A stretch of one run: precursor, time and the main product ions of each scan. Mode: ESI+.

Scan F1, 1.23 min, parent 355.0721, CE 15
mass/charge | Abundance (%)
100.886 | 32
104.941 | 34
117.976 | 30
133.903 | 30
138.176 | 27
157.995 | 94
168.919 | 45
168.926 | 67
174.997 | 35
191.919 | 41
197.961 | 28
201.988 | 34
207.838 | 31
216.026 | 76
218.883 | 44
228.829 | 37
234.861 | 75
243.892 | 38
244.771 | 32
244.793 | 39
259.199 | 58
259.755 | 31
260.831 | 52
280.295 | 100
282.013 | 37
290.831 | 31
306.830 | 58
339.037 | 34

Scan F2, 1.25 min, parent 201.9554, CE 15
mass/charge | Abundance (%)
74.095 | 53
82.960 | 74
88.019 | 45
91.054 | 74
102.942 | 100
117.058 | 53
117.129 | 64
125.866 | 38
130.067 | 57
131.143 | 36
133.904 | 38
138.067 | 49
143.820 | 98
144.868 | 40
145.036 | 42
151.896 | 34
160.964 | 55
164.192 | 57
165.913 | 40
167.918 | 64
173.079 | 53
186.891 | 40
196.166 | 64
198.031 | 36

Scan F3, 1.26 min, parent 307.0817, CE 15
mass/charge | Abundance (%)
81.951 | 4
84.045 | 14
99.056 | 5
109.078 | 4
116.013 | 4
140.018 | 4
150.912 | 10
155.084 | 6
159.931 | 6
160.006 | 10
171.933 | 5
178.024 | 4
186.040 | 4
188.843 | 4
192.870 | 7
206.199 | 4
207.877 | 5
209.873 | 100
210.872 | 6
210.882 | 11
215.047 | 5
227.881 | 10
228.882 | 5
231.044 | 5
247.838 | 4
250.899 | 24
268.901 | 4
280.789 | 5

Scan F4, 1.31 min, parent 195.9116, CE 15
mass/charge | Abundance (%)
87.910 | 12
96.962 | 27
109.965 | 15
110.976 | 100
111.080 | 17
116.961 | 12
118.919 | 53
120.953 | 29
122.946 | 19
126.904 | 13
136.936 | 10
138.966 | 13
140.892 | 15
155.915 | 12

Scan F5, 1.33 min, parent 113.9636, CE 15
mass/charge | Abundance (%)
56.919 | 31
57.000 | 78
57.898 | 39
60.962 | 82
63.041 | 53
64.933 | 100
79.063 | 67
87.019 | 31

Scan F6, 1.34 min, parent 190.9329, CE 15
mass/charge | Abundance (%)
70.943 | 78
84.959 | 55
101.937 | 58
132.905 | 58
134.058 | 47
150.913 | 42
151.912 | 42
164.908 | 37
174.142 | 100
175.919 | 50

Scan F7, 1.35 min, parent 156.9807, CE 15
mass/charge | Abundance (%)
74.937 | 58
90.044 | 37
115.055 | 35
116.978 | 100
117.060 | 86
117.935 | 86
130.044 | 51

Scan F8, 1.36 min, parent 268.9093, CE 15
mass/charge | Abundance (%)
56.967 | 40
121.955 | 23
123.991 | 26
132.901 | 26
133.017 | 17
133.914 | 28
147.910 | 39
149.907 | 100
150.911 | 41
150.916 | 82
152.915 | 34
153.906 | 26
160.193 | 22
167.918 | 20
167.937 | 23
168.924 | 30
169.917 | 39
173.016 | 20
176.976 | 20
185.221 | 18
193.867 | 73
193.956 | 29
210.885 | 83
216.856 | 27
218.918 | 39
228.893 | 21
235.824 | 20
249.824 | 34

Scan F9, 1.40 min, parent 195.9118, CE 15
mass/charge | Abundance (%)
110.974 | 78
118.916 | 53
118.921 | 54
120.951 | 84
122.916 | 47
127.906 | 47
136.929 | 81
137.047 | 50
137.969 | 88
140.897 | 66
142.888 | 47
148.908 | 100
158.927 | 84
163.943 | 69
164.903 | 81

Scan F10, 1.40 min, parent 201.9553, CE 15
mass/charge | Abundance (%)
56.942 | 98
72.937 | 62
86.952 | 45
115.054 | 52
118.062 | 71
120.951 | 40
128.925 | 40
129.902 | 100
132.080 | 79
135.088 | 45
142.090 | 52
143.072 | 43
144.872 | 38
158.074 | 48
159.090 | 48
166.998 | 45
170.102 | 52
190.879 | 40

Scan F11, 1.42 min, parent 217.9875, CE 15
mass/charge | Abundance (%)
72.969 | 21
83.966 | 24
89.941 | 100
100.968 | 24
111.963 | 22
113.940 | 46
118.919 | 28
120.954 | 21
135.917 | 33
136.933 | 54
148.908 | 85
149.903 | 30
149.928 | 22
150.913 | 39
151.872 | 22
153.959 | 27
160.964 | 30
192.851 | 24
203.083 | 72

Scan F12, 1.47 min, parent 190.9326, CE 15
mass/charge | Abundance (%)
54.053 | 12
68.997 | 8
81.929 | 15
84.936 | 7
87.116 | 7
95.012 | 17
100.131 | 11
108.097 | 8
115.956 | 7
116.930 | 7
126.945 | 15
128.947 | 25
129.146 | 13
132.903 | 100
135.044 | 7
142.067 | 8
143.048 | 7
144.898 | 7
150.042 | 10
152.907 | 12
154.947 | 7
161.839 | 12
175.922 | 9
181.904 | 12
182.940 | 21
186.135 | 12
187.837 | 6

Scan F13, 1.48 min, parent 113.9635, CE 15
mass/charge | Abundance (%)
89.037 | 85
107.047 | 100

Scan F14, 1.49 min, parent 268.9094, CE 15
mass/charge | Abundance (%)
96.926 | 23
107.058 | 35
113.962 | 19
128.047 | 51
133.909 | 19
136.062 | 31
145.948 | 23
147.914 | 18
148.899 | 31
148.919 | 23
149.906 | 91
149.935 | 19
150.916 | 100
155.859 | 22
167.867 | 18
172.944 | 41
187.872 | 19
190.854 | 19
194.901 | 21
195.898 | 29
210.877 | 23
211.879 | 19
212.871 | 19
237.862 | 28
248.806 | 21
262.043 | 32
262.971 | 42
266.864 | 55

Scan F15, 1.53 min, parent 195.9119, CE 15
mass/charge | Abundance (%)
55.920 | 42
55.936 | 31
55.975 | 41
104.959 | 42
118.919 | 94
120.951 | 92
136.931 | 54
138.067 | 54
140.087 | 79
154.074 | 100
170.902 | 40

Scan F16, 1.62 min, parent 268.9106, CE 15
mass/charge | Abundance (%)
72.938 | 8
94.920 | 6
116.933 | 5
119.033 | 8
120.963 | 6
133.913 | 9
134.927 | 12
136.062 | 100
136.084 | 7
136.134 | 7
144.923 | 6
150.911 | 7
153.134 | 10
167.030 | 8
167.917 | 7
167.947 | 5
171.927 | 9
173.869 | 12
185.135 | 18
202.863 | 8
205.962 | 10
210.135 | 6
210.877 | 8
210.883 | 14
211.880 | 15
212.869 | 13
228.889 | 7
228.895 | 9

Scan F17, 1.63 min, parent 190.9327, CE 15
mass/charge | Abundance (%)
81.068 | 30
101.937 | 100
107.047 | 79
110.975 | 38
114.958 | 33
116.930 | 36
117.062 | 51
132.902 | 24
133.074 | 22
133.101 | 58
134.937 | 30
144.080 | 79
151.863 | 25
152.901 | 24
168.926 | 22
178.076 | 22

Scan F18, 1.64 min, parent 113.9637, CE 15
mass/charge | Abundance (%)
89.038 | 83
90.046 | 100

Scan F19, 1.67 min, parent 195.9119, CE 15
mass/charge | Abundance (%)
73.944 | 47
74.953 | 34
75.968 | 25
118.922 | 100
120.951 | 73
136.992 | 25
143.833 | 85
164.906 | 47
168.078 | 68
176.895 | 41

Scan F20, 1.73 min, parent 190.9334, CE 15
mass/charge | Abundance (%)
53.895 | 12
72.936 | 14
79.056 | 47
94.924 | 24
107.050 | 100
117.135 | 42
118.068 | 18
120.073 | 35
126.045 | 20
132.899 | 24
132.904 | 66
135.041 | 16
135.901 | 12
140.140 | 28
140.899 | 19
143.068 | 21
150.914 | 18
152.912 | 14
153.911 | 21
158.961 | 24
172.956 | 23
175.064 | 20
186.201 | 19

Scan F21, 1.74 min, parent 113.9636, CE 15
mass/charge | Abundance (%)
96.961 | 100
101.829 | 100
108.588 | 94

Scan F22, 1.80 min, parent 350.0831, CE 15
mass/charge | Abundance (%)
118.923 | 7
160.963 | 28
165.939 | 7
174.052 | 100
187.007 | 9
187.784 | 9
192.182 | 8
200.856 | 9
202.812 | 13
204.981 | 7
205.829 | 8
206.998 | 10
215.948 | 11
218.846 | 9
224.873 | 9
227.885 | 8
241.767 | 11
252.832 | 16
262.988 | 8
265.819 | 17
287.153 | 11
291.828 | 18
300.795 | 10
311.082 | 11
337.913 | 22
343.972 | 9
344.807 | 11
350.083 | 67

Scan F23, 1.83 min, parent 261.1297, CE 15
mass/charge | Abundance (%)
93.034 | 2
93.058 | 4
120.973 | 2
132.899 | 3
133.909 | 2
133.915 | 2
134.140 | 2
146.064 | 3
148.918 | 3
151.923 | 3
156.076 | 2
163.041 | 2
174.935 | 4
176.015 | 2
180.987 | 4
182.937 | 3
188.989 | 3
204.981 | 4
206.994 | 2
207.989 | 2
209.872 | 4
222.878 | 2
224.002 | 3
225.822 | 2
227.885 | 5
234.984 | 3
239.102 | 2
261.131 | 100

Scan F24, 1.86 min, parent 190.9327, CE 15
mass/charge | Abundance (%)
80.059 | 29
80.944 | 27
83.968 | 26
91.057 | 23
97.933 | 24
104.959 | 45
107.050 | 18
109.078 | 25
115.054 | 33
117.057 | 29
118.067 | 25
132.906 | 100
134.904 | 23
135.044 | 28
136.994 | 17
146.060 | 25
183.948 | 41

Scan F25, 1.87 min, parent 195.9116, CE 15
mass/charge | Abundance (%)
107.051 | 59
110.975 | 26
111.013 | 21
118.922 | 22
126.936 | 34
136.893 | 21
136.929 | 100
138.964 | 38
139.965 | 29
150.911 | 22
152.082 | 32
156.900 | 32

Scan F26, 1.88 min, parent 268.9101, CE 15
mass/charge | Abundance (%)
54.048 | 30
96.045 | 47
96.867 | 22
112.020 | 42
113.942 | 25
132.902 | 29
137.131 | 33
138.999 | 31
140.016 | 100
140.067 | 26
140.125 | 31
149.904 | 41
149.908 | 32
151.923 | 35
153.053 | 36
155.856 | 38
164.018 | 42
170.067 | 26
172.031 | 32
191.248 | 40
198.067 | 35
202.852 | 23
212.870 | 41
212.947 | 26
241.256 | 48
242.034 | 23
242.146 | 33
248.830 | 25

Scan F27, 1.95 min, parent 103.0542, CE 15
mass/charge | Abundance (%)
81.462 | 100

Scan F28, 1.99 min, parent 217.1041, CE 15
mass/charge | Abundance (%)
62.039 | 7
75.073 | 8
79.949 | 8
89.964 | 8
91.915 | 10
95.049 | 10
108.886 | 9
112.988 | 5
115.967 | 7
118.920 | 11
131.917 | 9
132.924 | 6
133.914 | 7
146.033 | 6
151.823 | 7
157.067 | 5
169.018 | 8
173.968 | 6
175.794 | 10
179.072 | 6
185.923 | 8
186.010 | 8
189.050 | 6
189.072 | 6
199.199 | 7
210.852 | 10
212.844 | 8
217.104 | 100

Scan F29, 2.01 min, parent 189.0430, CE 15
mass/charge | Abundance (%)
91.050 | 15
91.053 | 20
109.901 | 8
111.012 | 16
115.054 | 100
116.051 | 20
116.061 | 8
117.053 | 7
117.057 | 20
118.064 | 72
118.068 | 32
119.069 | 9
125.033 | 8
130.906 | 21
132.905 | 6
142.068 | 5
143.072 | 34
143.076 | 11
144.080 | 27
145.078 | 10
146.062 | 32
170.058 | 28
172.039 | 17

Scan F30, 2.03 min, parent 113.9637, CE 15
mass/charge | Abundance (%)
89.037 | 100

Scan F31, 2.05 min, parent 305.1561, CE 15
mass/charge | Abundance (%)
58.015 | 1
130.066 | 1
207.877 | 1
209.873 | 2
227.887 | 1
287.065 | 1
305.156 | 100

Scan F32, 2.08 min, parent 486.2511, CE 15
mass/charge | Abundance (%)
96.005 | 33
105.004 | 43
118.067 | 57
125.966 | 32
130.065 | 25
131.119 | 43
143.120 | 59
144.082 | 31
146.058 | 53
147.095 | 32
153.066 | 27
165.048 | 27
175.087 | 32
188.071 | 100
192.117 | 46
216.891 | 26
242.008 | 29
257.141 | 30
280.854 | 32
282.997 | 27
289.085 | 27
326.151 | 28
348.041 | 31
359.765 | 30
361.902 | 35
362.191 | 32
395.684 | 48
480.748 | 55

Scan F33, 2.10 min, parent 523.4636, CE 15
mass/charge | Abundance (%)
189.083 | 32
207.155 | 49
210.088 | 39
225.092 | 41
235.086 | 39
243.127 | 49
249.058 | 34
255.188 | 40
265.985 | 34
279.058 | 42
281.100 | 36
295.187 | 40
320.155 | 46
322.137 | 38
346.969 | 55
348.804 | 33
349.985 | 41
366.024 | 39
372.983 | 34
389.050 | 33
412.386 | 58
438.215 | 34
460.151 | 35
464.827 | 33
497.202 | 41
505.838 | 53
508.266 | 100
512.728 | 56

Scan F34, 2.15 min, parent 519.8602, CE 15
mass/charge | Abundance (%)
86.096 | 41
94.076 | 31
136.074 | 68
170.821 | 48
178.064 | 27
184.074 | 32
195.149 | 38
196.019 | 27
207.032 | 39
221.103 | 27
222.098 | 36
235.117 | 100
280.920 | 27
303.143 | 30
325.157 | 33
327.933 | 69
344.770 | 27
357.005 | 53
363.080 | 38
376.751 | 28
381.196 | 34
398.675 | 41
414.116 | 34
427.240 | 27
459.151 | 33
469.656 | 27
477.030 | 38
485.162 | 34

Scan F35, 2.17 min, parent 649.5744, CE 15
mass/charge | Abundance (%)
84.081 | 87
86.098 | 51
131.079 | 69
155.082 | 69
208.112 | 99
252.111 | 51
289.842 | 94
313.082 | 47
319.081 | 66
334.000 | 100
343.054 | 50
345.169 | 69
364.129 | 59
379.897 | 56
412.237 | 51
429.042 | 53
516.265 | 61
522.211 | 50
541.148 | 74
555.751 | 47
568.550 | 49
575.273 | 89
584.047 | 87
584.307 | 66
615.550 | 66
638.002 | 100
643.581 | 60
643.834 | 94

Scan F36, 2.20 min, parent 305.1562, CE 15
mass/charge | Abundance (%)
108.044 | 1
117.057 | 1
125.978 | 1
138.964 | 1
149.907 | 1
149.992 | 1
153.906 | 1
181.144 | 1
185.035 | 2
188.156 | 1
188.819 | 1
191.082 | 1
201.200 | 1
203.007 | 2
207.875 | 3
208.898 | 1
209.871 | 6
210.874 | 3
221.965 | 2
221.990 | 1
222.872 | 1
225.890 | 1
243.899 | 1
270.965 | 1
271.011 | 1
289.238 | 1
298.117 | 1
305.157 | 100

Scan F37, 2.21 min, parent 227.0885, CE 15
mass/charge | Abundance (%)
119.051 | 21
128.018 | 11
128.895 | 10
128.910 | 8
131.073 | 14
132.903 | 100
137.966 | 10
138.004 | 14
149.907 | 78
150.916 | 44
156.892 | 9
157.901 | 12
157.951 | 13
167.918 | 52
171.943 | 17
181.040 | 24
189.886 | 15
199.103 | 10
207.033 | 14
209.943 | 8

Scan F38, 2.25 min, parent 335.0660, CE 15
mass/charge | Abundance (%)
89.044 | 26
116.054 | 43
116.930 | 33
132.084 | 26
149.970 | 24
159.979 | 18
162.055 | 100
162.069 | 33
168.993 | 40
169.933 | 18
170.867 | 20
188.855 | 22
192.892 | 17
213.848 | 26
218.094 | 35
229.865 | 31
234.821 | 19
234.830 | 64
251.031 | 17
251.042 | 38
257.859 | 17
258.809 | 27
268.088 | 17
271.727 | 19
273.118 | 20
274.123 | 30
320.062 | 23
330.967 | 24

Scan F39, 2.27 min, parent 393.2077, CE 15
mass/charge | Abundance (%)
393.208 | 100

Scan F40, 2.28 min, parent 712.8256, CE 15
mass/charge | Abundance (%)
84.044 | 17
84.080 | 18
86.096 | 22
120.085 | 34
129.101 | 34
139.088 | 19
140.071 | 27
175.105 | 31
175.112 | 15
212.260 | 16
231.098 | 16
244.129 | 19
256.090 | 23
396.188 | 16
418.186 | 19
468.237 | 26
486.182 | 23
505.227 | 32
528.040 | 23
538.153 | 27
560.758 | 30
602.288 | 20
618.301 | 30
656.275 | 18
690.345 | 28
704.303 | 15
704.325 | 21
712.828 | 100

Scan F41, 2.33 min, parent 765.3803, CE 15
mass/charge | Abundance (%)
86.095 | 42
102.052 | 29
129.103 | 29
130.052 | 56
148.061 | 39
386.345 | 35
409.120 | 28
412.200 | 28
443.352 | 32
505.801 | 30
506.747 | 40
592.707 | 28
643.486 | 36
650.082 | 47
655.999 | 28
682.337 | 77
682.587 | 39
682.825 | 39
683.103 | 40
683.597 | 45
700.104 | 63
700.345 | 100
700.610 | 75
724.102 | 30
724.120 | 35
728.611 | 55
729.116 | 37
765.379 | 80

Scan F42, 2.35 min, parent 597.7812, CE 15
mass/charge | Abundance (%)
72.082 | 59
110.073 | 59
120.081 | 54
175.107 | 41
226.117 | 41
231.114 | 49
241.091 | 38
254.975 | 39
301.152 | 36
321.371 | 44
327.331 | 33
383.109 | 46
416.149 | 35
431.760 | 35
450.261 | 60
455.229 | 36
470.172 | 84
485.367 | 39
494.209 | 33
498.700 | 36
526.236 | 63
526.324 | 73
528.828 | 35
544.606 | 57
551.656 | 39
553.902 | 36
586.822 | 100
589.263 | 42

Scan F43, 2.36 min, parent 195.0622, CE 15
mass/charge | Abundance (%)
55.935 | 35
91.053 | 27
91.057 | 26
107.035 | 100
107.051 | 38
113.942 | 22
113.963 | 44
114.968 | 58
115.007 | 31
115.963 | 25
118.921 | 26
126.863 | 18
135.041 | 24
135.079 | 34
138.949 | 19
138.962 | 76
138.998 | 48
141.037 | 26
162.001 | 20

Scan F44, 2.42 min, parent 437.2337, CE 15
mass/charge | Abundance (%)
437.234 | 100

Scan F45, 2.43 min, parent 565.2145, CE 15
mass/charge | Abundance (%)
58.030 | 45
73.085 | 49
84.081 | 89
89.040 | 63
145.810 | 62
156.195 | 51
157.095 | 51
209.110 | 48
221.141 | 59
278.074 | 96
297.064 | 51
343.063 | 68
391.200 | 72
398.056 | 55
401.757 | 49
412.659 | 63
455.132 | 58
457.831 | 66
462.990 | 99
482.251 | 51
482.668 | 58
485.074 | 52
493.931 | 51
508.799 | 55
524.906 | 100
530.430 | 54
546.191 | 55
557.376 | 52

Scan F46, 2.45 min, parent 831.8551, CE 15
mass/charge | Abundance (%)
189.088 | 45
276.783 | 71
311.109 | 36
357.394 | 38
364.059 | 53
422.507 | 57
422.653 | 45
509.242 | 36
527.207 | 44
583.061 | 53
613.174 | 45
641.493 | 38
653.212 | 44
680.344 | 41
706.044 | 51
714.519 | 36
721.659 | 89
727.299 | 67
745.496 | 42
746.247 | 53
791.247 | 40
793.274 | 62
793.765 | 88
794.276 | 38
795.268 | 40
823.811 | 83
826.719 | 88
831.856 | 100

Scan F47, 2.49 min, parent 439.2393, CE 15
mass/charge | Abundance (%)
103.057 | 2
176.887 | 2
208.138 | 3
211.014 | 1
249.148 | 2
250.865 | 1
282.987 | 2
296.902 | 2
377.914 | 2
380.666 | 2
400.828 | 3
437.235 | 3
439.239 | 100

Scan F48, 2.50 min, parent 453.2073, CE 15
mass/charge | Abundance (%)
86.006 | 9
186.908 | 8
189.046 | 10
217.045 | 10
291.111 | 10
299.811 | 9
305.924 | 11
312.816 | 13
314.200 | 9
330.992 | 9
333.198 | 8
333.761 | 11
336.080 | 9
338.887 | 10
344.856 | 8
355.761 | 12
355.801 | 8
361.908 | 9
371.134 | 11
376.977 | 10
377.164 | 11
395.212 | 13
410.172 | 8
413.272 | 18
415.269 | 8
435.946 | 12
453.206 | 100
453.214 | 41

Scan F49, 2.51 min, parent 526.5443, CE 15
mass/charge | Abundance (%)
84.043 | 42
84.081 | 36
96.079 | 27
130.048 | 42
166.062 | 32
176.871 | 35
180.020 | 26
190.846 | 45
204.033 | 31
207.007 | 50
243.086 | 31
311.661 | 51
323.803 | 28
323.883 | 41
332.233 | 47
334.125 | 36
353.822 | 26
365.115 | 65
396.823 | 56
411.688 | 32
436.686 | 28
449.188 | 100
479.910 | 59
480.189 | 38
483.223 | 36
488.498 | 49
522.771 | 85
526.544 | 46

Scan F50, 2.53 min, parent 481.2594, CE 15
mass/charge | Abundance (%)
481.260 | 100

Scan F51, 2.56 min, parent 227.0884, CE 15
mass/charge | Abundance (%)
77.040 | 26
80.056 | 46
92.998 | 18
98.964 | 26
104.029 | 21
123.156 | 20
128.915 | 19
130.898 | 23
130.909 | 24
132.904 | 25
135.051 | 18
149.908 | 100
150.913 | 29
151.906 | 24
151.914 | 19
155.848 | 28
167.893 | 54
167.917 | 26
171.923 | 20
181.051 | 26
190.936 | 30
211.053 | 20

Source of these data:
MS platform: Waters SYNAPT G2-S
